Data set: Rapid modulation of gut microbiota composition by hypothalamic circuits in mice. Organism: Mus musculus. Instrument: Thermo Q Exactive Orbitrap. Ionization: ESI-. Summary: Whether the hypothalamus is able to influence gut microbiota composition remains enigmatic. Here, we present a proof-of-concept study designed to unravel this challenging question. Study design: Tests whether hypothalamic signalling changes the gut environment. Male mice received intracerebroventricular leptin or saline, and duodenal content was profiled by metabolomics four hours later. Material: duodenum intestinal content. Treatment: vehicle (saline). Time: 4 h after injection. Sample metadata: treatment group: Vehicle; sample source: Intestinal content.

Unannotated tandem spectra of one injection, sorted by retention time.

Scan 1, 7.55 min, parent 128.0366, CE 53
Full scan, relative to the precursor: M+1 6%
msms <- data.frame(mz = c(128.0369, 99.7617, 91.9915),
  height = c(100, 9, 48))

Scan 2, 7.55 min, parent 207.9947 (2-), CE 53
msms <- data.frame(mz = c(409.6058, 398.1490, 370.1404, 336.0322, 281.3337, 200.9881, 142.4323, 135.0464, 121.0310, 100.9413, 93.0355, 91.9927, 87.0715, 79.9578, 51.0205),
  height = c(5, 5, 5, 4, 4, 6, 4, 9, 73, 5, 9, 7, 4, 100, 3))

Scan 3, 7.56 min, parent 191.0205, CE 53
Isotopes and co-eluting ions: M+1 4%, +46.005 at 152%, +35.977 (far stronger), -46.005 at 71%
msms <- data.frame(mz = c(112.9895, 91.9916, 71.0143, 67.0191, 59.0137),
  height = c(41, 29, 100, 36, 29))

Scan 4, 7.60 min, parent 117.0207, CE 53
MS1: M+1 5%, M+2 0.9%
msms <- data.frame(mz = c(117.0208, 99.0098, 73.0297),
  height = c(25, 8, 100))

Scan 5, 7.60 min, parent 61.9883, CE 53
msms <- data.frame(mz = c(61.9884),
  height = c(100))

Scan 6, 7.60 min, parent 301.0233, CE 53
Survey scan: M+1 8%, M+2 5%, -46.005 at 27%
msms <- data.frame(mz = c(124.9928, 106.9821, 94.9818, 91.9937, 79.9579),
  height = c(39, 6, 20, 3, 100))

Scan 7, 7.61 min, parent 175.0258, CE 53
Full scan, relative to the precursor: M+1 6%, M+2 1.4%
msms <- data.frame(mz = c(172.0847, 113.0430, 91.9913, 91.9865, 88.0127, 87.0093, 72.0173),
  height = c(17, 17, 100, 17, 85, 96, 18))

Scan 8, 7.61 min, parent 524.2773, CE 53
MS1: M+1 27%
msms <- data.frame(mz = c(524.2774, 311.7126, 296.7819, 273.3337, 265.1017, 220.8270, 191.0732, 188.9684, 78.9594),
  height = c(75, 6, 5, 5, 5, 5, 5, 5, 100))

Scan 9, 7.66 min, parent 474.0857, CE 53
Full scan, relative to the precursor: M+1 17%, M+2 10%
msms <- data.frame(mz = c(348.0885, 292.9580, 124.9930, 106.9823, 94.9818, 91.9929, 86.9451, 79.9577, 74.0250, 65.0262, 58.0297, 51.9011),
  height = c(6, 2, 27, 5, 17, 4, 2, 100, 3, 2, 2, 2))

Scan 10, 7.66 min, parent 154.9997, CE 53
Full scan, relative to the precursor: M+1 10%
msms <- data.frame(mz = c(153.1800, 119.0970, 102.0591, 91.9905, 85.9726, 55.0188),
  height = c(20, 24, 21, 100, 21, 88))

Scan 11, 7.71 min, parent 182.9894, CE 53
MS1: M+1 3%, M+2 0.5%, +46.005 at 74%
msms <- data.frame(mz = c(112.9871, 68.9958),
  height = c(25, 100))

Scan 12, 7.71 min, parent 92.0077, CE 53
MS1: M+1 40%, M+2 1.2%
msms <- data.frame(mz = c(77.7166, 68.2199, 66.2409, 65.5635),
  height = c(90, 96, 95, 100))

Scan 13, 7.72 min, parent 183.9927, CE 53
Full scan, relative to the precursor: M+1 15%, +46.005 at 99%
msms <- data.frame(mz = c(113.9905, 112.9869, 91.9900, 69.9992, 68.9958),
  height = c(13, 11, 14, 52, 100))

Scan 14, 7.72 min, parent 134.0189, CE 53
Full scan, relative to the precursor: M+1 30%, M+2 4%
msms <- data.frame(mz = c(134.0194, 122.8308, 116.0083, 91.9949, 91.9886, 72.0174),
  height = c(40, 34, 94, 54, 100, 44))

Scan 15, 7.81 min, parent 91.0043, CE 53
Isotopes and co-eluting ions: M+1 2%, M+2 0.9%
msms <- data.frame(mz = c(69.5982, 68.0967, 66.5819, 61.7086, 60.7873, 59.5271, 58.9686),
  height = c(87, 85, 90, 100, 95, 93, 85))

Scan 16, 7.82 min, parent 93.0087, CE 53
msms <- data.frame(mz = c(93.0099, 83.0490, 65.0146, 64.9811),
  height = c(76, 37, 100, 38))

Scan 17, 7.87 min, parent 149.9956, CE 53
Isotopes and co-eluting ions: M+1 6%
msms <- data.frame(mz = c(149.9961, 122.2636, 98.4272, 91.9947, 91.9887, 87.5234, 74.7474, 73.7620, 60.4395, 52.5812, 52.1988),
  height = c(100, 46, 41, 81, 71, 40, 44, 39, 40, 39, 35))

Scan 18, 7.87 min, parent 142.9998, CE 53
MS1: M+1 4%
msms <- data.frame(mz = c(143.0003, 91.9903, 74.0712, 53.0031),
  height = c(100, 60, 31, 41))

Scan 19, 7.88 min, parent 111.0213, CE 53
msms <- data.frame(mz = c(111.0216, 91.9915, 88.8700, 83.0143),
  height = c(100, 40, 17, 15))

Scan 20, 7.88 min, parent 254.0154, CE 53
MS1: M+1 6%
msms <- data.frame(mz = c(219.9237, 204.8759, 147.9689, 91.9933, 61.9883),
  height = c(3, 3, 3, 10, 100))

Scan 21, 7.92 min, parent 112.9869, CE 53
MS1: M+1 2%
msms <- data.frame(mz = c(112.9871, 91.9904, 68.9959),
  height = c(4, 4, 100))

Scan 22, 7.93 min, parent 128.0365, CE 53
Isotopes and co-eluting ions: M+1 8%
msms <- data.frame(mz = c(128.0369, 121.2721, 106.3474, 91.9916, 77.5110, 51.4772),
  height = c(100, 11, 13, 14, 11, 11))

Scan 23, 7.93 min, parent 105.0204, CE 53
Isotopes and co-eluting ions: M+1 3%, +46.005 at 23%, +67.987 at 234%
msms <- data.frame(mz = c(105.0208, 75.0092, 72.9935, 59.0138),
  height = c(100, 30, 36, 28))

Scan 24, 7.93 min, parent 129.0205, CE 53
msms <- data.frame(mz = c(84.9437, 67.0190, 66.9898, 61.0270),
  height = c(100, 17, 20, 18))

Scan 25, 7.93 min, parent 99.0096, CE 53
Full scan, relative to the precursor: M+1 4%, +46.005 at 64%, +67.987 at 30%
msms <- data.frame(mz = c(91.9944, 91.9886, 68.8844),
  height = c(77, 100, 46))

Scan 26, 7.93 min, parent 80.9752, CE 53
msms <- data.frame(mz = c(63.0002, 62.8888),
  height = c(97, 100))

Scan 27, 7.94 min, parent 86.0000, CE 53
msms <- data.frame(mz = c(86.0001, 82.8805, 79.0676, 79.0630, 77.9657, 73.1042, 67.0182, 60.0356, 59.8964, 58.0029, 56.0111, 54.9338, 53.0625),
  height = c(100, 7, 9, 7, 8, 8, 9, 7, 7, 6, 7, 9, 8))

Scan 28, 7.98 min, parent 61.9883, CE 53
msms <- data.frame(mz = c(61.9883),
  height = c(100))

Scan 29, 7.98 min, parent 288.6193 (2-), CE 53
msms <- data.frame(mz = c(480.2797, 432.0170, 288.6196, 261.5672, 243.9629, 225.3066, 148.7189, 124.0088, 106.9821, 96.9611, 95.9532, 94.9818, 91.9932, 80.9656, 79.9578, 60.6674),
  height = c(18, 1, 15, 1, 1, 1, 1, 2, 4, 100, 3, 1, 2, 6, 72, 1))

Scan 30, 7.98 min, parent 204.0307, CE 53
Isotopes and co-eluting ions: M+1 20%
msms <- data.frame(mz = c(204.0308, 160.0418, 159.0338, 131.0392, 116.0522, 91.9905, 91.0196, 72.0936),
  height = c(17, 100, 19, 31, 61, 9, 21, 9))
